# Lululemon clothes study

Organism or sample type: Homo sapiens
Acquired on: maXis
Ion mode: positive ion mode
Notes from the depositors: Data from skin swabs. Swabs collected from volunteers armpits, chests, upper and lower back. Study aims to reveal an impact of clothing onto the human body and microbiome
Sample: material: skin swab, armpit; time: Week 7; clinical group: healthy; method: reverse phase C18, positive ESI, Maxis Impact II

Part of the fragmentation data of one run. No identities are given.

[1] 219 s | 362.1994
91.0531	25
94.0301	15
95.0855	18
98.9892	15
99.0808	32
103.0806	19
104.1082	18
107.0837	25
116.0169	15
122.0254	18
123.1195	16
131.0844	16
135.1164	18
141.0923	44
142.0838	16
177.0298	16
180.9570	15
187.1482	26
189.1789	15
205.1568	18
218.0699	17
223.1729	41
241.1851	72
242.1679	19
249.1890	16
250.1078	21
255.0133	16
307.1733	18
314.2296	33
318.0956	17
321.1754	17
323.1914	18
326.1925	17
333.7300	16
360.2033	21
362.2007	100

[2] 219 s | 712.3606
104.1094	8
125.0160	8
133.1008	8
138.0817	8
184.0733	63
185.0762	7
195.1026	9
249.1702	8
278.1597	9
288.2157	15
293.2070	7
297.0146	8
336.2169	9
351.2375	10
394.0540	8
394.2833	8
407.1834	9
411.7087	8
416.0641	8
419.3527	11
435.1964	8
439.1187	9
537.1425	9
539.1702	14
569.7703	9
583.3264	9
598.2545	22
607.7018	9
609.2590	8
650.8784	11
689.3373	8
695.3843	8
707.1551	10
708.7182	9
708.9886	11
712.3572	100

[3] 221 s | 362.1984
81.0678	19
95.0845	26
99.0821	20
122.0279	100
123.0286	13
123.0507	14
123.0818	27
123.1192	14
139.0753	17
141.0914	74
148.0363	18
149.0995	14
151.0414	13
163.0727	21
163.1468	25
175.1189	22
179.0488	17
184.1369	19
191.0392	27
202.1041	14
205.1648	21
207.1664	13
215.0421	16
216.0537	16
223.1677	27
233.0548	13
241.1709	34
255.1336	16
255.2227	18
273.0866	19
296.1874	19
309.2086	16
312.1101	14
315.1643	16
359.1817	13
362.1983	70

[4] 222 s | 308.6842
85.0272	33
85.0457	9
87.0278	12
95.0832	16
99.0601	12
99.0774	21
109.1062	11
111.1206	9
113.0455	11
115.0553	12
116.0157	17
117.0672	18
121.1032	11
124.1242	11
141.0832	11
144.0140	25
149.1368	10
152.0316	18
157.0546	11
162.0230	100
164.1152	10
169.0596	13
179.0484	33
189.1644	10
214.1227	10
220.1644	16
229.0827	13
252.1412	13
257.1684	13
271.1741	10
283.0917	10
292.6808	14
300.1826	14
301.1877	10
307.1643	62
308.6876	14

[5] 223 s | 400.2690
85.0282	6
86.0607	3
95.0870	2
97.0997	2
99.0800	5
100.0835	5
102.0918	3
103.0781	2
107.0420	3
115.1097	3
145.0450	7
149.1333	3
160.1368	2
161.1339	3
172.0357	3
175.1489	5
176.1505	3
177.1537	3
179.1450	3
181.1519	2
189.0330	2
193.1291	2
197.1544	6
198.1568	3
204.1303	3
209.0757	2
220.1620	2
221.1526	4
240.1456	2
283.1521	3
319.1608	2
323.1818	3
381.1972	2
381.2509	3
385.2392	3
400.2701	100

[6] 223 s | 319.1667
83.0829	42
93.0666	39
106.0635	47
116.0164	35
121.0404	34
123.0549	38
127.0724	52
129.0650	60
130.0563	39
131.0886	100
135.0788	58
140.0774	49
143.0844	39
147.0748	53
147.0926	46
149.1309	39
154.9429	34
162.1364	39
164.0132	36
169.1034	41
174.0686	47
175.1080	35
199.1523	41
201.1000	48
207.0943	42
229.1581	40
236.1075	34
236.1320	36
251.1518	36
252.1423	35
268.1492	39
293.0728	36
300.2318	35
315.1638	35
317.2071	79
319.1702	82

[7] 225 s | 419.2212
99.0815	15
100.0218	16
107.0491	17
107.0840	26
125.0980	15
139.0986	16
141.0897	27
145.0625	15
155.0520	14
164.1561	12
179.0459	26
179.1393	15
180.0493	17
180.9697	12
195.1103	14
205.1595	16
211.1203	14
220.1709	16
223.1695	27
224.1782	32
237.1277	15
242.1837	15
281.1852	13
288.1739	12
290.1110	12
325.1156	14
326.1542	12
331.1452	18
356.6771	20
363.1481	14
368.0991	13
401.2101	17
402.1947	13
417.2067	36
417.2336	17
419.2196	100

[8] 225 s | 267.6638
75.9964	9
76.0388	31
85.0260	8
86.9907	11
87.0234	9
109.1000	15
116.0165	19
117.0225	8
121.0485	14
122.0271	10
130.0509	11
130.0849	9
144.0128	36
145.0181	10
151.1148	12
162.0221	100
163.0271	13
164.0134	10
171.0630	10
171.1191	11
198.8866	11
205.1675	9
214.1596	10
214.1784	13
216.1502	16
217.1556	10
230.1422	13
241.1418	12
242.1528	8
244.1692	10
245.1537	10
248.1268	11
259.1544	10

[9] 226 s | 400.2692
85.0293	9
119.0933	11
121.0244	10
129.0625	12
130.0849	9
133.0636	13
144.1042	17
145.1045	11
156.1352	9
182.0887	19
185.1380	9
197.1572	10
199.0945	10
221.1546	9
223.0913	13
233.1519	9
239.1582	10
240.2106	9
249.1725	10
251.1443	11
267.1753	10
285.1800	14
289.1351	9
297.1957	10
301.1120	10
307.1828	11
315.0757	9
315.1217	13
320.0654	9
330.1841	12
338.1053	9
344.2297	9
359.1790	11
367.2325	10
383.1629	10
400.2699	100

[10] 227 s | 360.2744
85.0299	19
104.1100	19
105.0325	9
105.0692	9
116.0230	12
130.0509	11
132.0800	9
141.0480	9
145.0998	14
162.0191	14
163.1169	12
165.1273	8
167.0882	10
167.1449	11
169.1617	9
175.1418	9
179.0484	21
180.0442	10
181.0454	22
181.1575	11
184.0747	23
184.1152	9
188.1106	8
195.1105	10
221.1533	10
252.0826	10
271.1385	10
283.1944	8
296.6844	8
314.1764	11
344.1633	11
349.1838	9
358.1118	10
358.1909	18
358.2890	13
360.2733	100

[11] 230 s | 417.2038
95.0483	20
99.0791	22
100.0856	19
104.1058	25
107.0491	27
111.0850	30
116.0165	21
142.9392	21
145.0567	26
157.0938	19
162.0224	35
167.0649	19
180.0494	22
213.1195	24
214.1180	22
221.1545	22
223.1626	23
225.1663	20
227.1699	22
239.1680	34
239.1787	29
269.1593	28
271.2068	47
277.0663	20
279.1453	20
292.7151	21
294.2046	36
363.4450	33
399.1329	20
399.2007	34
400.1798	62
402.2250	23
407.1137	30
415.2448	23
415.6931	22
417.2037	100

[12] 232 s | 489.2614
98.0480	13
103.0237	11
110.0715	10
115.1174	11
116.0189	10
125.0647	9
149.1359	9
162.1108	31
169.1067	11
177.1293	20
177.1671	13
190.1630	9
191.0565	9
206.1185	10
221.1710	10
231.2194	10
233.1927	13
244.1270	9
251.2041	20
267.2406	9
271.2007	9
272.2059	11
275.2012	22
291.1841	10
293.2112	14
311.1834	9
311.2215	41
312.2269	10
313.2406	18
323.1261	9
363.1846	12
445.1389	9
455.2554	14
486.6519	11
487.3331	12
489.2622	100

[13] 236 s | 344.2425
99.0797	29
127.0523	23
129.0648	29
130.0509	35
141.1257	28
147.0719	17
148.0434	14
156.1426	20
158.0846	19
159.1179	19
160.0462	14
161.1415	24
162.0199	18
163.1066	20
174.1344	21
181.1547	31
184.0746	17
199.1899	17
205.1531	14
223.1537	29
225.1065	17
233.1586	26
247.0989	19
249.1944	20
251.0685	14
254.1704	23
276.1885	26
293.1548	18
298.1438	12
310.2198	17
325.1767	14
327.1837	14
327.2269	15
328.2320	14
329.1751	17
344.2451	100

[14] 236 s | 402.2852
85.0265	10
99.0780	8
107.0874	10
111.0829	12
119.0846	13
122.0299	13
126.1023	19
128.1040	10
129.1077	11
145.0529	10
145.1092	8
163.1422	9
181.1656	10
182.1585	8
184.1718	9
199.1685	15
201.0662	13
206.1572	10
223.1745	19
224.1722	14
228.0712	10
239.1387	14
271.0595	13
279.2251	11
281.1318	9
288.1268	9
291.1025	12
312.1660	9
313.1062	10
313.2225	9
325.2031	16
385.2277	10
395.2276	11
400.2198	13
400.2856	11
402.2841	100

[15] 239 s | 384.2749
99.0448	13
107.0853	10
121.0995	9
131.0862	11
133.1003	8
135.0742	8
144.0977	9
145.0996	9
154.1210	9
157.0503	28
162.0199	9
163.1498	18
171.0811	8
174.1423	10
184.0731	23
184.1204	8
186.0780	10
187.1458	17
189.1206	9
202.1039	9
205.1578	9
211.1434	10
213.1099	10
253.2015	9
257.0903	9
286.2267	9
302.1874	8
307.1826	13
326.1888	10
331.6547	10
349.2095	12
369.1726	8
382.2311	8
382.2570	25
382.2921	11
384.2773	100

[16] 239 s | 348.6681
98.9809	33
99.0820	39
118.0134	28
121.1164	33
123.0748	30
131.0656	29
131.0839	38
132.0906	36
142.0334	29
144.1153	30
155.0867	34
157.0821	39
159.1152	32
162.0223	100
163.0252	31
171.1176	32
179.0273	32
179.1472	32
189.0960	33
189.1252	54
202.0585	28
236.0862	30
245.1368	41
253.1930	56
285.2404	29
293.2332	30
305.2068	34
307.1582	31
315.2346	30
323.2475	28
327.6881	36
331.0710	33
332.1876	31
333.1996	43
346.2420	32
346.2536	29

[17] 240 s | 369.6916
83.0859	4
86.0944	4
99.0817	9
104.1071	32
105.0709	3
107.0843	4
116.0181	9
121.1033	4
123.1161	4
144.0111	8
159.1163	5
162.0224	20
171.1179	10
179.0470	7
181.1591	6
184.0741	100
185.0723	5
186.1366	3
189.1240	4
191.1886	4
197.1288	9
209.1539	4
211.1480	5
213.1639	8
214.1653	4
225.1636	3
253.1954	30
254.1995	7
258.1110	22
271.2070	15
281.1741	11
282.1768	7
351.1642	9
352.1686	5
361.1722	4
369.6927	14

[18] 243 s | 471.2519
99.0799	15
135.1205	15
136.0968	16
136.1200	14
137.1326	14
157.0745	14
161.0352	14
161.1328	15
162.0215	24
163.1065	19
176.1451	14
177.1257	26
179.0483	100
179.1151	16
189.0377	15
199.1307	17
231.1732	17
240.1389	15
255.1186	19
255.2164	14
272.2080	19
275.0080	15
275.1970	29
277.2167	22
284.1951	18
293.2063	30
324.2196	17
336.1996	21
357.1470	34
358.1493	19
359.1620	27
371.2119	23
376.3063	25
382.2001	15
469.2410	17
471.2531	97

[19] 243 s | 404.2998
85.0329	13
99.0799	12
105.0690	13
109.0982	15
110.0629	13
123.0813	10
137.1326	12
141.0903	13
147.1143	11
151.1096	11
156.1026	12
161.9995	14
164.0234	13
165.0938	10
165.1577	14
179.0672	16
184.0744	13
190.1626	11
193.1152	13
198.1960	10
214.0731	12
223.1267	10
224.0707	14
224.0945	10
255.1998	10
263.2007	10
268.1719	14
273.1716	12
281.2207	21
291.1394	10
310.2195	10
313.2997	10
338.2146	10
402.2378	12
402.2832	34
404.2991	100

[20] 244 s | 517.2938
93.0711	5
95.0851	5
121.1010	5
124.0820	5
145.0659	5
145.0971	8
147.1135	13
149.1381	5
153.0892	6
162.0264	6
165.0913	6
171.1175	5
173.1327	7
177.0502	5
179.0463	12
183.1811	5
187.1448	8
205.1598	6
207.1430	5
243.2060	10
257.1921	5
279.2330	12
280.2378	7
283.1553	9
285.2207	9
299.1745	5
303.2315	12
304.2345	6
321.2435	7
322.2458	7
339.2557	12
340.2639	6
343.0958	6
396.2582	6
500.2677	8
517.2962	100

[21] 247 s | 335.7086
85.0287	63
107.0874	40
110.1048	45
116.0148	69
117.0182	45
117.0699	67
121.0989	60
131.0852	75
133.1010	81
135.1150	51
139.1363	42
144.0986	75
146.1137	43
149.0945	52
162.0204	100
164.0097	54
164.1154	49
165.0965	52
179.1420	43
189.1624	42
197.1434	42
205.0847	40
215.1791	43
217.1613	51
230.1482	40
235.1650	46
244.1308	45
247.1903	94
258.1674	46
274.1833	48
276.2018	52
279.1552	69
291.1160	48
305.1825	54
319.7020	57
331.2668	43

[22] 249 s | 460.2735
101.0603	25
113.0647	29
115.0426	22
131.0886	30
132.1006	30
135.1254	26
139.1106	21
144.0104	26
154.9313	40
157.0499	23
161.1290	25
171.1166	21
172.9488	24
184.1045	26
190.9494	24
203.1445	26
212.1490	22
227.1791	22
230.1212	26
239.0208	24
253.1969	26
255.2079	42
279.2321	32
303.2333	29
321.2224	24
329.1739	29
349.1206	24
365.1929	24
407.1303	21
427.1476	37
443.1411	43
443.2503	31
444.1732	29
445.1508	100
458.2349	21
460.2717	93

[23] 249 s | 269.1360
85.0275	28
91.0529	32
93.0745	43
102.0396	51
123.0418	39
124.9979	32
129.0581	50
131.0818	26
133.0637	33
135.1161	43
137.0932	24
139.0518	34
147.1267	28
157.1024	41
161.0987	47
162.1139	21
177.1248	32
189.1127	45
191.1557	45
195.1717	32
197.1101	41
201.1625	37
213.1219	38
213.1655	29
227.1791	29
229.2369	39
230.2027	25
235.1420	41
235.9917	24
238.1227	24
250.1576	32
251.2076	36
253.2000	29
263.0768	28
267.1755	42
269.1390	100

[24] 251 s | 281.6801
76.0404	44
85.0280	48
95.0909	19
107.0831	17
111.1142	28
116.0034	18
116.0227	32
123.0857	21
125.1290	19
133.1093	25
144.0080	24
144.1032	23
159.0775	22
162.0233	100
162.0975	23
177.1456	20
199.0969	22
207.0770	29
215.0590	22
223.2088	55
225.0912	16
227.1966	18
230.1700	25
231.1670	19
239.1804	16
242.1910	17
243.1948	20
244.1491	19
259.1566	28
263.1505	24
265.1313	19
270.1779	19
273.1682	21

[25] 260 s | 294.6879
76.0383	85
83.0846	63
85.1033	42
109.1038	43
110.0691	38
110.1046	40
138.0177	39
144.0138	68
145.0610	100
146.0653	63
149.1331	45
151.1070	55
152.1072	42
157.0419	61
159.1075	44
162.0226	46
162.1116	46
163.0402	38
177.0076	43
189.0163	51
193.1897	39
222.1429	40
225.1120	40
233.0011	42
242.1553	52
244.1272	69
244.1490	46
253.0947	43
255.2142	48
256.2118	51
258.1444	43
266.1508	42
269.2153	57
272.1915	55
287.1771	45
294.6874	86

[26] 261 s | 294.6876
76.0397	86
88.0227	30
95.0851	32
97.0997	31
99.0423	30
107.0708	31
116.0172	63
123.1167	56
133.1071	34
135.0001	29
162.0215	100
162.1123	44
163.0226	37
187.0885	31
192.9880	30
199.0942	30
214.1402	35
217.1142	29
222.1032	30
227.1247	35
258.0807	52
262.1308	38
265.2773	31
268.2144	28
277.2650	30
286.1726	31
286.1996	30
294.6918	51

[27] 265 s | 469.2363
95.0853	13
99.0841	13
107.0855	19
130.0510	16
133.0979	15
143.0251	29
156.0458	13
159.1106	17
177.0984	13
182.1292	24
188.9758	13
189.0339	19
193.0742	24
195.1259	16
196.1356	13
219.1147	14
221.0942	14
233.0454	15
233.0960	49
238.1258	14
257.1544	16
269.0930	14
295.1431	13
298.1069	13
339.1419	29
357.0313	14
357.1474	92
358.1477	26
359.0699	16
359.1653	19
365.7422	13
366.1982	39
431.2991	13
451.2905	22
467.2998	18
469.2390	100

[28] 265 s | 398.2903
85.0285	20
95.0872	20
109.1021	20
117.0593	21
132.1053	21
147.0470	16
156.1353	16
161.1417	21
184.0802	16
191.1778	17
194.1882	29
206.1072	19
213.1307	16
219.1751	18
222.1850	16
223.1680	23
237.1895	25
238.1891	18
239.1462	18
240.2047	20
261.1194	18
267.1637	39
279.2422	18
280.1729	23
298.1800	19
307.7663	19
308.1642	52
310.6799	18
315.1724	17
319.1721	17
331.9346	17
363.2253	20
367.1833	23
383.2010	27
384.2025	22
398.2909	100

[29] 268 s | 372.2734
85.0274	11
95.0836	17
102.0596	5
126.1000	6
133.1002	6
135.1182	6
137.1303	5
144.0983	6
145.1019	7
151.1499	7
157.0471	5
162.1097	7
169.1607	12
177.1298	6
195.1797	6
197.1573	6
213.1664	9
230.1902	5
255.2126	6
256.2317	5
261.2159	5
263.1571	5
269.1087	6
271.0987	5
273.2112	5
274.2325	7
279.0918	7
279.2253	12
297.2401	6
298.2537	6
309.1647	6
332.1152	7
354.1764	6
357.2525	7
370.2252	5
372.2725	100

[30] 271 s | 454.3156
85.0235	6
95.0502	6
95.0871	7
99.0829	9
104.1079	6
121.0989	6
123.1146	8
129.0806	8
144.0983	6
145.0476	19
146.0511	7
157.0497	8
160.0638	6
162.0199	9
185.1352	8
189.1700	8
204.1332	9
213.0722	7
233.1123	8
233.1883	6
251.1969	7
253.0889	6
254.0847	9
259.9238	6
261.1903	9
277.0895	6
297.1955	7
340.1295	10
344.8796	7
377.2140	9
378.2361	6
395.2474	7
415.1484	7
446.1896	7
452.2648	7
454.3185	100

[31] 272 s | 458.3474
83.0828	15
95.0830	15
107.0872	17
140.1054	16
142.9384	34
145.0382	25
165.0552	17
166.1572	11
173.1368	16
175.1393	15
184.0768	14
205.1098	15
215.1844	13
223.1472	15
226.1470	21
233.1543	12
235.1992	16
237.2223	11
267.1485	13
285.2570	21
288.1295	13
300.1547	17
303.1257	14
321.2484	12
324.1031	16
353.2245	12
397.1373	13
397.2007	11
412.2035	17
415.1563	11
437.2943	18
442.2808	14
443.1608	12
456.2808	12
456.3281	63
458.3455	100

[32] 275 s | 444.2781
97.0979	15
105.0720	19
121.0946	11
132.1052	13
134.1041	13
137.0885	12
139.1105	13
142.9377	23
149.0970	13
153.0944	11
159.1030	15
160.9470	12
164.1538	17
167.1031	13
171.1151	12
173.1276	13
173.1924	13
177.1631	18
182.0189	13
190.1547	13
202.1051	15
211.1147	20
218.0928	11
231.2190	15
241.2242	14
256.0345	16
259.1123	16
259.1540	11
281.2189	12
287.2420	16
305.2503	78
306.2359	13
323.2599	28
358.2287	13
442.2780	18
444.2766	100

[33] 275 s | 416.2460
81.0732	8
91.0509	8
94.0356	8
99.0805	16
109.1006	17
111.1165	7
113.0626	6
123.1191	9
139.1152	9
145.0926	6
158.1073	8
161.1310	10
162.0238	7
163.1017	8
167.1346	7
178.1333	7
179.1477	9
185.1300	8
217.1967	19
221.1994	11
259.2038	8
267.1754	7
275.8215	7
277.2177	26
291.1818	7
295.2251	11
327.1865	7
337.2418	7
398.2943	7
399.2234	9
400.2181	7
400.2827	9
400.3158	7
413.3138	13
414.3158	92
416.2468	100

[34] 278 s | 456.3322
79.0523	6
85.0365	4
99.0809	9
106.0716	6
121.0999	10
122.1089	6
133.1051	6
145.0514	9
147.1166	6
151.1105	6
161.1311	5
162.1134	6
163.1175	5
163.1248	6
169.0241	4
217.1933	5
231.1670	5
239.1742	6
240.1978	5
267.0999	5
267.1519	5
300.1100	5
309.1294	5
315.1847	6
319.1391	7
343.8485	4
356.2630	4
359.1481	5
360.2018	5
439.3042	7
439.3429	5
440.3132	5
454.3253	5
454.3700	5
454.6927	5
456.3326	100

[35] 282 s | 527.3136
91.0601	9
99.0790	17
105.0668	13
125.0931	13
131.0835	9
133.0961	11
135.1166	11
141.1326	11
143.1102	9
149.1256	12
162.0295	9
205.0926	10
205.1211	9
217.1530	10
220.1809	10
231.1273	11
243.0515	9
261.0672	9
267.0474	9
307.1224	11
309.2165	9
313.2545	14
329.2355	10
332.2560	13
349.2751	26
357.1651	9
435.2599	9
471.1469	11
495.1659	16
507.4946	11
508.2771	10
510.3204	15
511.2656	10
512.1960	10
525.2979	19
527.3153	100

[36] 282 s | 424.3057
85.0198	6
97.0877	8
99.0792	20
105.0772	6
119.0907	7
121.1007	6
123.1187	9
131.0972	6
135.0924	6
139.1006	6
143.1031	7
147.1162	8
157.0991	9
165.1267	7
173.1308	6
179.0295	6
191.0585	6
205.1239	6
206.1663	6
211.0647	7
217.1929	9
235.2027	7
246.2005	7
259.1081	7
262.1237	8
263.2028	17
281.0976	6
291.1660	9
365.2230	10
371.1917	7
399.1993	6
401.0078	6
405.4987	6
407.2732	8
416.7603	7
424.3031	100

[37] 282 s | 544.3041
103.0394	5
131.0858	6
140.0700	6
141.1397	5
148.0914	8
162.1127	100
163.1170	19
175.1049	7
195.0457	6
199.0657	6
238.1616	6
240.1912	8
240.8244	7
240.9294	6
251.1245	8
251.2065	6
253.0944	6
269.1767	5
277.1284	5
303.1151	5
305.2790	5
309.1990	6
329.1271	7
330.1793	5
363.0833	5
369.2145	7
383.1982	15
385.0623	5
401.0716	6
420.2313	6
484.2544	5
485.2270	12
486.2253	6
508.2890	5
542.2948	10
544.3026	36

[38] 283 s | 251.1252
121.1244	91
156.1182	69
161.1602	89
202.8011	37
203.9458	26
209.0372	91
217.1660	63
228.0050	26
234.9959	100
235.1729	46

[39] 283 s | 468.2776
91.0738	21
105.0259	12
119.1096	25
131.1131	13
155.1765	14
173.1692	25
180.1327	12
185.1390	19
197.1740	52
201.2040	27
215.1907	18
215.2234	21
216.1947	17
233.2027	30
241.2097	19
311.3020	18
312.3127	15
329.3218	39
330.3146	23
339.3390	24
340.3430	17
347.3314	50
363.3190	14
406.3211	13
409.3329	17
414.3879	100
415.3966	27
422.3636	28
427.3572	17
432.4056	38
433.4084	18
450.3637	13
450.4163	23
451.3794	16
452.3427	28
466.4155	34

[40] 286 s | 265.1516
107.0833	30
148.0750	34
150.0078	30
150.1395	37
163.1458	31
168.0179	28
173.1294	28
174.1319	37
185.1190	26
188.0023	33
198.1150	44
208.1160	51
217.1291	34
218.1309	31
226.1056	31
226.1312	27
227.1279	38
228.1014	29
235.0960	28
245.1401	33
250.1039	38
253.1048	27
254.1480	65
254.2022	31
256.1268	40
263.1557	100
